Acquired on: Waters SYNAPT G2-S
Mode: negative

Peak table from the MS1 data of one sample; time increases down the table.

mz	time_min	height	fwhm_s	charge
1026.719	0.91	1.1e3	4	-
1086.723	0.91	1.1e3	5	-
958.731	0.91	1.1e3	6	1
402.907	0.91	1.1e3	6	-
1180.708	0.91	1.1e3	6	-
1136.688	0.91	1.1e3	4	-
1102.695	0.91	1.0e3	5	-
1034.707	0.91	9.4e2	5	1
882.761	0.91	9.3e2	6	-
848.767	0.91	8.6e2	4	-
145.098	0.91	8.5e2	12	-
916.755	0.91	7.9e2	4	-
306.919	0.91	7.1e2	10	-
418.880	0.91	6.9e2	6	-
1154.704	0.91	6.8e2	4	-
994.773	0.91	6.2e2	4	-
442.895	0.91	6.0e2	8	-
1003.760	0.91	5.8e2	4	-
806.738	0.91	5.6e2	4	-
395.980	0.91	3.9e2	7	-
1010.742	0.92	8.8e2	6	-
374.906	0.92	4.9e2	8	-
510.882	0.92	4.6e2	9	-
390.882	0.92	4.3e2	6	-
242.943	0.95	2.0e3	4	-
130.967	0.95	1.5e3	4	-
378.918	0.95	1.1e3	4	-
310.930	0.95	9.4e2	4	-
190.928	0.95	7.4e2	6	-
146.939	0.95	6.6e2	5	-
258.915	0.95	6.5e2	4	-
326.903	0.95	6.4e2	4	-
122.025	0.97	1.1e3	14	-
218.983	0.97	1.0e3	8	-
222.983	0.97	5.7e2	7	-
124.008	0.99	3.9e3	11	-
178.881	0.99	7.2e2	4	-
214.971	0.99	5.1e2	5	-
282.958	1.00	9.0e2	6	-
224.928	1.00	4.6e2	7	-
146.046	1.00	4.2e2	12	-
279.855	1.00	4.2e2	5	-
271.004	1.00	3.9e2	5	-
194.905	1.02	3.9e2	5	-
236.020	1.04	1.1e3	5	-
210.008	1.05	3.1e3	3	-
234.039	1.05	1.6e3	5	-
269.025	1.05	9.2e2	7	-
228.085	1.05	7.0e2	5	-
280.044	1.05	6.9e2	6	-
146.983	1.05	6.1e2	11	-
343.994	1.05	5.5e2	14	-
178.920	1.05	3.8e2	11	-
346.054	1.07	3.1e3	5	-
293.051	1.07	2.2e3	3	-
275.032	1.07	1.4e3	4	-
554.120	1.07	1.3e3	3	-
185.994	1.07	1.2e3	3	-
279.096	1.07	9.5e2	6	-
133.015	1.07	9.3e2	8	-
252.099	1.07	8.9e2	4	-
227.017	1.07	8.5e2	6	-
258.042	1.07	8.2e2	5	-
304.048	1.07	6.9e2	3	-
115.003	1.07	6.6e2	6	-
282.028	1.07	6.5e2	4	-
192.990	1.07	5.2e2	11	-
296.040	1.07	4.2e2	5	-
278.983	1.07	4.1e2	4	-
150.019	1.07	3.8e2	7	-
309.046	1.09	3.4e3	5	-
260.057	1.09	1.8e3	7	-
188.986	1.09	9.5e2	7	-
397.034	1.09	8.7e2	7	-
206.997	1.09	7.6e2	8	-
306.065	1.09	6.7e2	5	-
326.985	1.09	4.3e2	5	-
173.008	1.09	4.0e2	12	-
633.125	1.11	2.1e3	7	1
655.106	1.11	1.9e3	7	1
353.008	1.11	1.4e3	5	-
322.058	1.11	1.3e3	4	-
398.045	1.11	1.1e3	5	-
208.985	1.11	8.9e2	6	-
298.023	1.11	8.4e2	5	-
305.069	1.11	5.9e2	8	-
288.120	1.11	4.4e2	5	-
277.055	1.13	2.0e3	4	-
308.983	1.13	1.2e3	4	-
240.996	1.13	1.0e3	4	-
367.024	1.13	6.1e2	7	-
304.101	1.13	5.2e2	4	-
134.048	1.15	1.3e3	6	-
677.089	1.15	1.0e3	10	-
261.060	1.15	6.5e2	9	-
215.054	1.17	3.6e3	13	1
200.056	1.19	3.4e3	6	1
333.031	1.19	1.7e3	6	-
110.025	1.19	1.5e3	5	-
311.050	1.19	1.1e3	4	-
152.035	1.19	9.1e2	4	-
333.094	1.19	5.5e2	5	-
355.075	1.19	4.2e2	8	-
327.063	1.19	4.0e2	6	-
279.038	1.20	6.6e2	6	-
401.019	1.20	6.1e2	4	-
369.091	1.20	5.4e2	6	-
396.064	1.22	6.3e2	7	-
240.022	1.22	4.8e2	7	-
182.046	1.22	4.2e2	9	-
306.095	1.24	3.9e3	6	1
248.054	1.24	3.9e3	5	1
202.049	1.24	3.7e3	6	1
405.104	1.24	2.5e3	4	-
292.079	1.24	2.3e3	6	-
383.122	1.24	2.1e3	4	-
163.040	1.24	2.0e3	5	-
270.036	1.24	1.6e3	5	-
238.025	1.24	1.2e3	8	-
119.050	1.24	8.9e2	4	-
338.024	1.24	8.6e2	5	-
427.086	1.24	7.2e2	3	-
328.078	1.24	5.3e2	7	-
243.135	1.24	4.9e2	5	-
470.128	1.24	4.4e2	11	-
459.172	1.24	4.3e2	4	-
360.014	1.24	4.1e2	8	-
355.124	1.24	3.9e2	5	-
310.024	1.24	3.8e2	7	-
333.143	1.25	3.2e3	5	1
401.130	1.25	6.7e2	5	-
406.013	1.25	5.7e2	7	-
264.017	1.25	5.5e2	7	-
117.019	1.27	6.9e2	5	-
339.868	1.27	5.6e2	7	-
281.112	1.27	4.9e2	12	-
304.071	1.27	4.7e2	13	-
364.039	1.27	4.5e2	4	-
242.101	1.29	3.0e3	15	1
256.080	1.29	7.3e2	5	-
206.989	1.29	6.4e2	8	-
194.049	1.29	5.6e2	8	-
250.016	1.33	4.7e2	8	-
556.119	1.33	4.4e2	5	-
528.065	1.37	5.5e2	8	-
202.965	1.37	4.2e2	17	-
477.180	1.39	9.9e2	13	-
450.133	1.39	9.0e2	5	1
146.961	1.39	5.3e2	12	-
185.043	1.39	5.3e2	6	-
562.267	1.39	5.0e2	7	-
376.129	1.39	5.0e2	6	-
347.927	1.39	4.7e2	11	-
614.157	1.39	4.3e2	11	-
261.005	1.39	4.3e2	7	-
461.088	1.39	4.2e2	6	-
239.014	1.39	4.0e2	10	-
329.917	1.39	3.7e2	7	-
171.028	1.40	2.7e3	19	-
393.101	1.40	2.6e3	6	1
476.092	1.40	1.4e3	6	1
251.939	1.40	1.3e3	5	-
288.054	1.40	1.2e3	13	-
318.086	1.40	1.1e3	11	-
232.998	1.40	1.1e3	7	-
392.090	1.40	1.0e3	12	-
409.192	1.40	8.7e2	6	-
460.078	1.40	8.7e2	12	-
545.166	1.40	8.6e2	11	1
324.103	1.40	8.3e2	12	-
259.998	1.40	7.5e2	6	-
382.146	1.40	6.8e2	5	-
535.221	1.40	6.6e2	8	-
160.999	1.40	6.5e2	6	-
250.038	1.40	6.1e2	14	-
307.002	1.40	6.0e2	17	-
386.074	1.40	5.9e2	7	-
518.118	1.40	5.7e2	9	-
291.039	1.40	5.1e2	6	-
403.175	1.40	4.9e2	13	-
158.975	1.40	4.9e2	10	-
433.032	1.40	4.0e2	4	-
454.061	1.40	3.9e2	11	-
424.029	1.42	4.4e2	15	-
613.155	1.42	4.3e2	6	-
498.073	1.42	3.8e2	5	-
446.195	1.44	5.4e2	8	-
277.084	1.44	5.2e2	24	-
566.196	1.44	3.8e2	6	-
260.045	1.45	4.0e3	14	1
419.138	1.45	2.3e3	12	-
487.125	1.45	1.5e3	13	-
325.107	1.45	1.5e3	7	-
188.046	1.45	1.2e3	23	-
351.150	1.45	1.1e3	12	-
396.019	1.45	7.8e2	12	-
325.999	1.45	6.2e2	15	-
230.012	1.45	5.6e2	22	-
549.095	1.45	5.3e2	17	-
190.043	1.45	4.9e2	11	-
481.108	1.45	4.1e2	20	-
340.010	1.45	4.1e2	6	-
356.125	1.45	3.9e2	10	-
334.049	1.47	2.2e3	13	-
199.078	1.47	1.0e3	13	-
470.023	1.47	6.8e2	13	-
464.006	1.47	6.5e2	14	-
708.185	1.47	3.7e2	9	-
465.016	1.50	4.3e2	19	-
266.062	1.53	1.1e3	13	-
142.051	1.53	5.8e2	5	-
618.088	1.53	5.8e2	5	-
366.998	1.53	5.2e2	10	-
488.135	1.55	2.9e3	8	1
325.032	1.55	2.3e3	10	1
556.123	1.55	2.2e3	8	-
403.046	1.55	1.7e3	10	1
573.223	1.55	1.4e3	4	1
624.110	1.55	1.4e3	9	-
693.108	1.55	1.0e3	5	-
482.120	1.55	1.0e3	8	-
504.226	1.55	9.7e2	12	1
778.193	1.55	7.9e2	4	-
413.121	1.55	7.8e2	5	-
276.018	1.55	7.1e2	21	-
623.098	1.55	5.9e2	13	-
550.106	1.55	5.6e2	8	-
626.124	1.55	4.8e2	5	-
387.023	1.55	4.5e2	8	-
588.063	1.55	3.9e2	10	-
533.005	1.55	3.8e2	6	-
567.206	1.55	3.7e2	7	-
345.134	1.57	2.0e3	12	-
471.034	1.57	1.5e3	9	-
131.091	1.57	1.3e3	22	-
641.212	1.57	1.3e3	8	1
328.032	1.57	1.2e3	14	-
397.030	1.57	1.1e3	9	-
709.199	1.57	1.1e3	6	1
572.213	1.57	1.1e3	5	-
361.106	1.57	8.8e2	12	-
555.111	1.57	8.7e2	12	-
379.086	1.57	8.1e2	11	-
640.201	1.57	6.9e2	11	-
777.186	1.57	6.9e2	5	-
846.179	1.57	6.6e2	5	-
436.240	1.57	6.4e2	11	-
452.085	1.57	5.8e2	5	-
430.222	1.57	5.8e2	4	-
617.079	1.57	4.8e2	4	-
761.096	1.57	4.6e2	6	-
309.112	1.57	4.3e2	7	-
539.021	1.59	1.1e3	11	1
692.093	1.59	8.2e2	9	-
188.002	1.59	7.8e2	8	-
607.008	1.59	6.7e2	7	-
224.058	1.59	5.6e2	7	-
402.036	1.60	1.3e3	15	-
538.010	1.60	4.7e2	16	-
605.998	1.60	3.8e2	21	-
282.084	1.62	1.7e3	5	-
350.072	1.64	7.7e2	8	-
218.982	1.64	4.3e2	38	-
166.911	1.65	7.6e2	57	-
272.882	1.65	5.7e2	21	-
281.248	1.65	3.8e2	14	-
182.046	1.68	5.3e2	13	-
138.056	1.68	4.8e2	8	-
226.878	1.70	4.9e2	10	-
172.062	1.70	3.9e2	7	-
322.909	1.70	3.9e2	7	-
330.879	1.72	5.8e2	58	-
292.925	1.72	4.8e2	31	-
237.091	1.73	1.2e3	10	-
244.887	1.73	6.4e2	24	-
304.914	1.73	5.2e2	14	-
466.854	1.73	4.7e2	33	-
417.843	1.73	3.9e2	9	-
290.887	1.73	3.8e2	10	-
254.918	1.75	7.0e2	10	-
162.893	1.75	4.6e2	12	-
498.825	1.75	4.2e2	14	-
184.877	1.75	4.2e2	47	-
194.905	1.77	1.2e3	43	-
254.916	1.77	5.1e2	16	-
430.839	1.77	4.7e2	14	-
341.865	1.79	4.2e2	26	-
529.790	1.80	4.2e2	18	-
251.079	1.82	5.7e2	10	-
186.929	1.84	6.9e2	55	-
150.916	1.87	8.3e2	40	-
271.037	1.87	7.1e2	9	-
248.904	1.87	4.7e2	12	-
169.062	1.87	4.4e2	9	-
148.900	1.87	4.2e2	29	-
514.892	1.88	9.2e2	38	-
203.050	1.88	4.9e2	10	-
208.960	1.88	3.9e2	9	-
588.896	1.92	8.9e2	37	-
279.856	1.93	5.2e2	36	-
146.961	1.95	9.2e2	58	-
586.856	1.95	6.1e2	22	-
322.905	1.95	4.9e2	12	-
306.919	1.95	4.1e2	26	-
356.978	1.99	8.5e2	7	-
534.841	1.99	5.4e2	13	-
221.004	2.00	2.3e3	7	1
153.017	2.00	1.6e3	8	-
288.991	2.00	1.1e3	6	-
282.974	2.00	5.7e2	6	-
131.035	2.00	4.8e2	6	-
214.987	2.00	4.7e2	8	-
424.965	2.00	4.1e2	9	-
360.913	2.02	5.1e2	41	-
450.881	2.05	8.2e2	33	-
520.909	2.07	1.0e3	55	1
446.905	2.07	9.2e2	41	-
162.895	2.07	4.2e2	9	-
656.884	2.08	4.3e2	22	-
518.868	2.10	7.5e2	24	-
489.023	2.12	5.0e2	5	-
397.860	2.12	4.9e2	32	-
232.028	2.13	4.0e2	6	-
322.902	2.13	3.7e2	10	-
125.025	2.17	7.2e2	11	-
407.849	2.17	5.2e2	32	-
341.867	2.17	5.0e2	4	-
435.855	2.23	5.9e2	13	-
296.099	2.27	1.3e3	8	-
167.918	2.28	4.5e2	29	-
102.957	2.30	5.6e2	30	-
299.067	2.30	5.0e2	5	-
312.093	2.30	4.4e2	9	-
151.026	2.30	4.2e2	8	-
134.047	2.32	1.3e3	10	-
266.089	2.32	7.2e2	8	-
290.888	2.32	3.9e2	9	-
267.096	2.37	9.3e2	6	-
218.997	2.37	5.0e2	10	-
341.084	2.43	6.6e2	8	-
244.880	2.43	5.3e2	13	-
707.968	2.48	6.0e2	15	-
316.004	2.48	5.0e2	4	-
365.135	2.48	4.6e2	5	-
296.101	2.53	5.1e2	7	-
511.080	2.55	9.2e2	6	1
487.106	2.60	2.7e3	6	1
300.046	2.60	2.1e3	10	1
555.093	2.60	1.9e3	7	1
419.119	2.60	1.5e3	6	-
623.081	2.60	1.3e3	6	1
276.085	2.60	1.2e3	9	-
413.102	2.60	1.2e3	6	1
606.180	2.60	9.1e2	5	-
481.090	2.60	7.6e2	7	-
72.009	2.60	6.6e2	8	-
565.976	2.60	6.5e2	10	-
549.076	2.60	5.6e2	6	-
685.051	2.60	5.2e2	6	-
759.052	2.60	5.0e2	6	-
810.143	2.60	4.4e2	6	-
368.033	2.61	3.9e3	11	1
436.020	2.61	2.8e3	15	1
109.030	2.61	2.0e3	8	1
222.031	2.61	1.8e3	7	-
362.016	2.61	1.7e3	14	-
504.007	2.61	1.4e3	18	1
103.055	2.61	1.2e3	8	-
497.991	2.61	1.2e3	12	1
571.994	2.61	1.1e3	21	1
691.066	2.61	9.6e2	6	1
639.982	2.61	8.9e2	14	-
617.063	2.61	5.3e2	7	-
304.116	2.61	5.0e2	8	-
674.162	2.61	5.0e2	8	-
224.027	2.61	4.9e2	11	-
742.155	2.61	4.6e2	5	-
373.991	2.61	4.2e2	13	-
310.000	2.61	4.2e2	20	-
240.871	2.61	4.1e2	13	-
827.043	2.61	4.0e2	5	-
430.003	2.63	9.1e2	15	-
633.965	2.63	5.4e2	14	-
261.019	2.63	5.3e2	11	-
241.082	2.65	1.3e3	7	-
331.090	2.67	5.3e2	5	-
254.926	2.67	5.2e2	15	-
221.005	2.68	5.6e2	4	-
309.108	2.68	4.2e2	7	-
434.916	2.68	3.8e2	15	-
202.017	2.70	4.6e2	6	-
508.064	2.72	1.4e3	6	-
530.045	2.72	7.4e2	6	-
572.112	2.72	7.1e2	4	-
239.997	2.73	6.6e2	11	-
360.913	2.75	6.0e2	29	-
240.910	2.78	6.4e2	25	-
144.046	2.80	1.1e3	7	-
254.922	2.80	5.1e2	5	-
272.882	2.80	4.9e2	38	-
